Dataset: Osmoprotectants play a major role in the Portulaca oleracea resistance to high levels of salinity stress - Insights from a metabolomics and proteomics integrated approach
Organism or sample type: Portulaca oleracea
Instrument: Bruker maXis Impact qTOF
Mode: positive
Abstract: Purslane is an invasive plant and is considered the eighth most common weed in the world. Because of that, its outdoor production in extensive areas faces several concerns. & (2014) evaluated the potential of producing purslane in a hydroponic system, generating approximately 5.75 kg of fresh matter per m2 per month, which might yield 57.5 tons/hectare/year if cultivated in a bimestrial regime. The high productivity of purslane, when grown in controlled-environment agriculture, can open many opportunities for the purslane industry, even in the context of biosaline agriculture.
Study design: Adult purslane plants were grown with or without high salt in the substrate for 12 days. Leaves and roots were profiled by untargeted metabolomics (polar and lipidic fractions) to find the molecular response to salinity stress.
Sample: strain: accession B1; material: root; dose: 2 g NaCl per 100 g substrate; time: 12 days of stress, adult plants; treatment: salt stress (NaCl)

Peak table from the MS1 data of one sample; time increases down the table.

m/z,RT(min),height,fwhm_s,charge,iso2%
686.594,12.94,9.4e2,8,-,-
681.495,12.94,8.5e2,33,-,-
983.704,12.94,8.1e2,14,-,-
778.570,12.94,8.0e2,5,-,-
424.897,12.94,1.2e3,33,-,-
926.667,12.95,8.2e2,4,-,-
353.266,12.95,7.8e2,5,-,-
790.597,12.96,1.0e3,14,-,-
378.900,12.96,9.1e2,35,-,-
925.663,12.96,8.6e2,7,-,-
299.258,12.96,7.7e2,4,-,-
797.914,12.97,9.0e2,5,-,-
1042.249,12.97,7.5e2,16,-,-
896.642,12.98,1.0e3,16,-,-
549.407,12.98,9.4e2,34,-,-
471.796,12.98,8.0e2,9,-,-
642.800,12.99,9.0e2,3,-,-
507.513,12.99,8.6e2,7,-,-
777.897,12.99,9.5e2,10,-,-
836.275,13.01,1.0e3,29,-,-
926.164,13.01,9.7e2,15,-,-
1041.751,13.01,8.4e2,9,-,-
388.255,13.02,1.0e3,51,-,-
720.189,13.03,9.7e2,4,-,-
300.931,13.04,8.2e2,3,-,-
368.427,13.04,7.4e2,17,-,-
790.597,13.04,1.0e3,14,-,-
468.391,13.04,9.2e2,13,-,-
788.587,13.05,8.7e2,14,-,-
522.596,13.05,8.4e2,6,-,-
458.261,13.05,8.1e2,6,-,-
664.464,13.06,1.0e3,6,-,-
768.665,13.06,9.8e2,14,-,-
838.601,13.06,8.9e2,34,-,-
681.495,13.06,8.5e2,33,-,-
693.496,13.06,7.9e2,6,-,-
769.669,13.07,1.0e3,3,-,-
797.243,13.07,8.6e2,3,-,-
360.323,13.07,8.4e2,14,-,-
661.816,13.07,7.3e2,5,-,-
758.886,13.08,1.1e3,48,-,-
722.517,13.08,8.0e2,21,-,-
913.664,13.08,7.9e2,5,-,-
955.186,13.10,1.3e3,6,-,-
855.621,13.10,8.8e2,17,-,-
720.193,13.10,8.1e2,8,-,-
438.379,13.10,7.8e2,4,-,-
758.886,13.11,1.1e3,48,-,-
526.430,13.12,8.0e2,3,-,-
406.329,13.13,7.5e2,8,-,-
353.266,13.14,9.3e2,7,-,-
797.915,13.14,8.0e2,9,-,-
874.971,13.14,7.4e2,9,-,-
367.114,13.14,9.2e2,63,-,-
344.228,13.14,8.9e2,29,-,-
797.580,13.16,1.2e3,23,-,-
406.329,13.16,7.5e2,8,-,-
897.143,13.17,1.1e3,36,-,-
1042.248,13.17,1.1e3,10,-,-
1129.314,13.17,1.1e3,3,-,-
458.264,13.17,1.0e3,10,-,-
662.147,13.18,9.1e2,7,-,-
925.663,13.20,9.0e2,8,-,-
299.260,13.22,7.5e2,4,-,-
452.395,13.22,7.4e2,5,-,-
703.569,13.23,1.2e3,21,-,-
896.643,13.23,9.9e2,29,-,-
700.844,13.24,1.0e3,27,-,-
781.060,13.24,7.7e2,5,-,-
810.080,13.25,9.3e2,38,-,-
739.540,13.26,8.6e2,6,-,-
866.725,13.27,1.0e3,11,-,-
513.841,13.28,1.4e3,2,-,-
453.786,13.28,1.2e3,5,-,-
868.122,13.28,1.0e3,39,-,-
687.548,13.28,8.3e2,5,-,-
1071.269,13.28,7.6e2,7,-,-
703.570,13.29,1.2e3,19,-,-
983.707,13.29,9.4e2,3,-,-
360.322,13.29,7.6e2,4,-,-
306.895,13.29,9.0e2,8,-,-
521.774,13.29,8.0e2,2,-,-
720.526,13.29,7.4e2,7,-,-
700.509,13.30,8.2e2,4,-,-
867.621,13.31,1.1e3,19,-,-
438.380,13.31,9.6e2,12,-,-
297.242,13.31,7.6e2,5,-,-
752.037,13.32,7.6e2,5,-,-
897.143,13.34,9.0e2,5,-,-
522.597,13.34,7.5e2,6,-,-
758.222,13.34,7.4e2,12,-,-
384.371,13.34,1.3e3,27,-,-
686.593,13.34,1.3e3,43,-,-
739.873,13.34,9.6e2,17,-,-
954.686,13.34,8.5e2,15,-,-
664.464,13.34,8.4e2,11,-,-
720.192,13.35,1.0e3,8,-,-
361.028,13.36,1.0e3,15,-,-
1013.230,13.36,7.8e2,8,-,-
758.551,13.37,1.1e3,9,-,-
430.914,13.37,8.0e2,2,-,-
362.869,13.37,7.5e2,4,-,-
955.184,13.38,9.7e2,15,-,-
688.551,13.38,8.4e2,3,-,-
777.899,13.39,1.1e3,7,-,-
1041.746,13.39,7.3e2,9,2,-
855.960,13.39,7.9e2,6,-,-
868.123,13.39,7.7e2,4,-,-
486.307,13.40,8.9e2,3,-,-
866.724,13.40,8.8e2,8,1,-
461.363,13.41,1.0e3,88,-,-
353.266,13.41,9.1e2,13,-,-
388.256,13.41,8.6e2,7,-,-
424.897,13.41,8.1e2,5,-,-
816.929,13.42,1.3e3,33,-,-
300.896,13.42,1.0e3,38,-,-
809.581,13.42,1.0e3,19,-,-
797.245,13.44,8.7e2,6,-,-
378.901,13.44,1.1e3,21,-,-
778.233,13.44,9.6e2,25,-,-
816.593,13.44,8.2e2,6,-,-
458.265,13.45,1.0e3,4,-,-
1129.314,13.46,8.3e2,3,-,-
955.687,13.46,7.5e2,11,-,-
468.390,13.47,9.9e2,14,-,-
664.463,13.48,8.9e2,6,-,-
513.842,13.49,1.6e3,5,-,-
780.557,13.49,8.4e2,18,-,-
855.622,13.49,7.5e2,3,-,-
473.829,13.49,9.1e2,13,-,-
526.432,13.49,7.4e2,5,-,-
452.395,13.49,7.3e2,3,-,-
797.580,13.51,1.0e3,60,-,-
458.263,13.51,9.4e2,4,-,-
817.264,13.51,7.5e2,7,-,-
752.038,13.52,8.1e2,6,-,-
654.334,13.53,8.4e2,4,-,-
369.353,13.53,7.8e2,3,-,-
507.514,13.54,1.0e3,35,-,-
836.274,13.54,8.5e2,6,-,-
482.406,13.54,8.7e2,4,-,-
642.803,13.54,8.1e2,18,-,-
868.121,13.56,9.1e2,7,-,-
353.266,13.57,9.5e2,24,-,-
839.101,13.57,9.4e2,19,-,-
473.829,13.57,9.1e2,13,-,-
1012.726,13.57,8.7e2,11,-,-
984.206,13.59,9.6e2,8,-,-
344.229,13.59,7.8e2,15,-,-
700.845,13.59,1.1e3,12,-,-
533.530,13.59,8.4e2,2,-,-
655.622,13.59,7.4e2,4,-,-
719.855,13.60,8.5e2,8,-,-
722.515,13.60,8.2e2,21,2,-
739.539,13.62,1.0e3,13,-,-
983.706,13.62,7.9e2,13,-,-
874.968,13.63,9.8e2,16,-,-
720.192,13.63,9.3e2,28,-,-
458.261,13.63,9.0e2,3,-,-
751.537,13.64,8.8e2,9,-,-
388.255,13.64,9.7e2,12,-,-
867.620,13.64,9.4e2,16,-,-
780.558,13.64,9.0e2,19,-,-
897.142,13.65,1.0e3,14,-,-
915.674,13.66,1.2e3,13,-,-
739.204,13.66,9.0e2,7,-,-
654.332,13.66,7.3e2,4,-,-
436.278,13.67,1.2e3,66,-,-
491.838,13.67,9.8e2,18,-,-
758.222,13.67,9.6e2,4,-,-
1129.311,13.67,7.8e2,7,-,-
297.878,13.69,1.6e3,4,-,-
523.864,13.69,1.3e3,10,-,-
426.410,13.69,8.2e2,14,-,-
623.031,13.69,8.2e2,17,-,-
488.821,13.69,1.1e3,3,-,-
485.811,13.69,1.0e3,9,-,-
499.827,13.69,9.6e2,2,-,-
509.850,13.69,9.2e2,3,-,-
1521.970,13.70,1.6e3,3,-,-
336.966,13.70,1.6e3,2,-,-
521.774,13.70,9.4e2,4,-,-
469.801,13.70,9.0e2,3,-,-
424.897,13.70,8.6e2,17,-,-
470.811,13.70,7.2e2,4,-,-
336.931,13.71,1.3e3,4,-,-
810.081,13.71,1.2e3,22,-,-
661.580,13.71,1.0e3,14,-,-
495.833,13.71,8.6e2,5,-,-
468.390,13.72,8.2e2,6,-,-
297.242,13.72,7.9e2,17,-,-
327.305,13.73,1.3e3,7,-,-
367.114,13.73,1.2e3,6,-,-
368.426,13.73,7.8e2,7,-,-
1042.249,13.74,7.3e2,11,-,-
954.685,13.74,8.8e2,14,2,-
759.222,13.75,1.5e3,27,-,-
719.856,13.75,8.7e2,12,-,-
378.902,13.76,8.2e2,3,-,-
473.828,13.77,9.0e2,7,-,-
1013.227,13.77,8.6e2,11,-,-
507.513,13.77,8.6e2,5,-,-
1071.269,13.77,7.4e2,21,-,-
369.352,13.78,8.5e2,8,-,-
662.151,13.78,7.4e2,4,-,-
897.143,13.79,1.1e3,16,-,-
855.958,13.79,8.2e2,4,-,-
797.914,13.79,7.6e2,5,-,-
300.930,13.79,1.0e3,25,-,-
344.228,13.81,1.1e3,9,-,-
482.406,13.81,1.0e3,14,-,-
406.331,13.81,7.7e2,7,-,-
531.854,13.82,1.5e3,2,-,-
295.956,13.82,9.3e2,4,-,-
739.873,13.82,8.4e2,9,-,-
337.973,13.82,7.5e2,3,-,-
642.800,13.83,9.8e2,5,-,-
359.316,13.83,7.8e2,7,-,-
1012.724,13.83,7.3e2,2,-,-
522.598,13.84,8.6e2,21,-,-
473.830,13.86,9.5e2,5,-,-
809.579,13.86,9.1e2,13,-,-
662.148,13.86,8.3e2,5,-,-
836.611,13.86,8.2e2,5,-,-
868.122,13.87,1.0e3,24,-,-
486.306,13.87,9.6e2,3,-,-
751.537,13.88,8.3e2,7,-,-
424.898,13.89,8.8e2,8,-,-
506.854,13.89,7.5e2,7,-,-
489.806,13.89,9.2e2,5,-,-
867.620,13.89,8.9e2,17,-,-
677.552,13.90,1.0e3,12,-,-
983.701,13.90,8.2e2,3,-,-
369.351,13.90,7.3e2,8,-,-
701.180,13.91,9.0e2,6,-,-
1013.226,13.91,7.7e2,3,-,-
306.895,13.92,1.0e3,30,-,-
468.389,13.92,7.8e2,9,-,-
371.228,13.92,7.4e2,4,-,-
720.527,13.92,7.3e2,8,-,-
549.407,13.93,1.1e3,131,-,-
722.516,13.93,1.0e3,2,-,-
836.275,13.93,9.6e2,4,-,-
817.608,13.94,1.5e3,15,-,-
777.899,13.94,8.0e2,8,-,-
512.415,13.95,7.7e2,9,-,-
479.239,13.95,7.7e2,7,-,-
519.454,13.97,1.1e3,15,-,-
720.190,13.97,9.6e2,3,-,-
642.803,13.97,7.9e2,4,-,-
438.380,13.98,1.2e3,7,-,-
814.663,13.98,9.6e2,6,-,-
324.153,13.98,1.1e3,20,-,-
664.465,13.98,9.8e2,31,-,-
388.255,13.98,8.6e2,15,-,-
360.323,13.98,8.4e2,12,-,-
984.204,13.99,7.8e2,6,-,-
421.478,14.01,1.2e3,13,-,-
722.517,14.01,8.3e2,5,2,-
836.608,14.02,8.2e2,7,-,-
481.498,14.03,1.3e3,17,-,-
758.222,14.03,1.0e3,20,-,-
835.939,14.03,8.0e2,15,-,-
833.586,14.03,8.4e2,13,-,-
955.185,14.03,7.8e2,21,-,-
507.514,14.03,7.6e2,3,-,-
531.853,14.04,1.3e3,7,-,-
486.307,14.04,1.0e3,8,-,-
637.591,14.04,8.6e2,9,-,-
339.346,14.05,1.3e3,139,-,-
430.914,14.05,1.1e3,34,-,-
834.591,14.06,9.2e2,8,-,-
836.274,14.06,9.0e2,12,-,-
925.663,14.06,8.0e2,22,-,-
839.102,14.07,1.1e3,25,-,-
810.079,14.07,1.1e3,13,-,-
874.972,14.07,1.0e3,17,-,-
433.333,14.07,8.6e2,10,-,-
661.817,14.07,8.1e2,6,-,-
1521.978,14.07,7.4e2,6,-,-
473.829,14.08,8.2e2,17,-,-
489.807,14.08,1.2e3,4,-,-
336.930,14.08,7.5e2,8,-,-
842.723,14.09,1.0e3,17,-,-
297.242,14.09,8.4e2,5,-,-
482.406,14.09,8.4e2,13,-,-
913.663,14.09,7.6e2,5,-,-
863.654,14.09,7.6e2,7,-,-
361.028,14.10,9.8e2,26,-,-
868.122,14.10,8.4e2,10,-,-
550.629,14.10,7.4e2,11,-,-
926.165,14.12,9.2e2,19,-,-
780.557,14.12,8.6e2,10,-,-
875.303,14.13,9.9e2,6,-,-
984.206,14.13,9.0e2,4,-,-
720.192,14.13,9.0e2,12,-,-
758.885,14.13,1.1e3,31,-,-
369.350,14.14,8.8e2,7,-,-
778.569,14.14,8.7e2,14,-,-
367.114,14.15,1.1e3,22,-,-
954.684,14.17,8.4e2,12,-,-
344.228,14.18,8.4e2,10,-,-
1042.250,14.18,7.8e2,3,-,-
925.662,14.18,9.1e2,6,-,-
327.078,14.18,8.1e2,5,-,-
297.243,14.18,7.5e2,3,-,-
507.516,14.19,8.2e2,7,-,-
290.183,14.19,7.4e2,9,-,-
345.133,14.20,1.6e3,67,-,-
409.383,14.20,1.2e3,14,-,-
470.333,14.20,1.1e3,50,-,-
732.657,14.21,1.4e3,13,-,-
739.202,14.21,7.6e2,10,-,-
711.608,14.22,9.4e2,14,-,-
781.061,14.22,8.7e2,4,-,-
797.916,14.23,1.1e3,8,-,-
438.379,14.23,9.9e2,8,-,-
486.306,14.23,8.7e2,3,-,-
353.266,14.23,8.4e2,22,-,-
723.019,14.24,7.4e2,9,-,-
923.013,14.25,1.1e3,102,-,-
838.600,14.25,9.4e2,55,-,-
458.260,14.25,8.6e2,5,-,-
662.149,14.26,9.9e2,11,-,-
300.931,14.27,9.3e2,6,-,-
522.599,14.28,9.0e2,7,-,-
777.895,14.28,8.7e2,4,-,-
297.242,14.28,7.4e2,9,-,-
719.856,14.30,9.1e2,28,-,-
954.686,14.31,8.2e2,3,-,-
378.901,14.32,1.0e3,23,-,-
925.663,14.33,7.6e2,7,-,-
482.406,14.33,8.6e2,19,-,-
369.351,14.34,9.3e2,6,-,-
749.630,14.35,1.0e3,13,-,-
797.579,14.36,8.4e2,4,-,-
739.872,14.38,7.9e2,8,-,-
363.313,14.38,7.6e2,3,-,-
388.253,14.40,8.2e2,5,-,-
368.425,14.41,1.0e3,3,-,-
739.203,14.41,9.8e2,2,3,-
809.579,14.41,8.6e2,31,-,-
329.005,14.43,1.3e3,6,-,-
1012.724,14.43,1.0e3,10,2,-
896.639,14.43,8.1e2,5,-,-
752.040,14.43,7.8e2,6,-,-
430.913,14.45,8.3e2,4,-,-
308.194,14.45,7.5e2,6,-,-
397.273,14.46,7.9e2,11,-,-
367.114,14.48,1.3e3,20,-,-
867.622,14.48,9.1e2,37,2,-
984.205,14.48,1.0e3,6,-,-
306.894,14.48,1.0e3,39,-,-
424.896,14.48,1.0e3,49,-,-
700.843,14.49,9.6e2,15,-,-
461.364,14.49,9.3e2,42,-,-
926.164,14.49,8.7e2,19,-,-
706.650,14.50,1.5e3,23,-,-
778.233,14.51,1.1e3,22,-,-
817.262,14.51,1.1e3,5,-,-
728.585,14.51,7.6e2,11,-,-
300.896,14.52,1.1e3,147,-,-
468.392,14.52,8.4e2,2,-,-
781.058,14.52,8.2e2,20,-,-
758.885,14.53,1.2e3,19,-,-
300.931,14.53,8.6e2,4,-,-
486.307,14.53,7.9e2,20,-,-
797.580,14.54,8.5e2,12,-,-
739.538,14.55,9.2e2,8,-,-
522.597,14.56,9.5e2,9,-,-
433.332,14.56,9.2e2,19,-,-
855.622,14.57,9.9e2,18,-,-
777.898,14.58,9.4e2,19,-,-
700.512,14.58,8.3e2,2,-,-
874.971,14.58,7.3e2,5,-,-
810.080,14.58,9.7e2,27,-,-
1042.246,14.58,8.8e2,6,-,-
505.854,14.59,9.7e2,50,-,-
780.706,14.59,7.8e2,4,-,-
523.865,14.59,7.7e2,9,-,-
722.516,14.59,7.5e2,6,-,-
509.529,14.61,9.6e2,2,-,-
739.202,14.61,9.5e2,10,-,-
327.008,14.62,1.4e3,17,-,-
438.379,14.62,7.9e2,10,-,-
535.545,14.63,1.0e3,19,-,-
707.653,14.63,8.9e2,5,-,-
1012.724,14.63,7.8e2,5,-,-
954.685,14.63,1.2e3,15,-,-
897.766,14.63,9.3e2,8,-,-
720.191,14.64,9.2e2,14,-,-
537.441,14.65,7.7e2,4,-,-
792.707,14.66,8.7e2,17,-,-
838.599,14.66,8.2e2,16,-,-
868.122,14.67,8.2e2,43,-,-
816.927,14.67,7.8e2,8,3,-
874.970,14.67,7.4e2,4,-,-
430.913,14.68,8.0e2,2,-,-
925.661,14.68,7.9e2,8,-,-
701.612,14.68,1.1e3,34,-,-
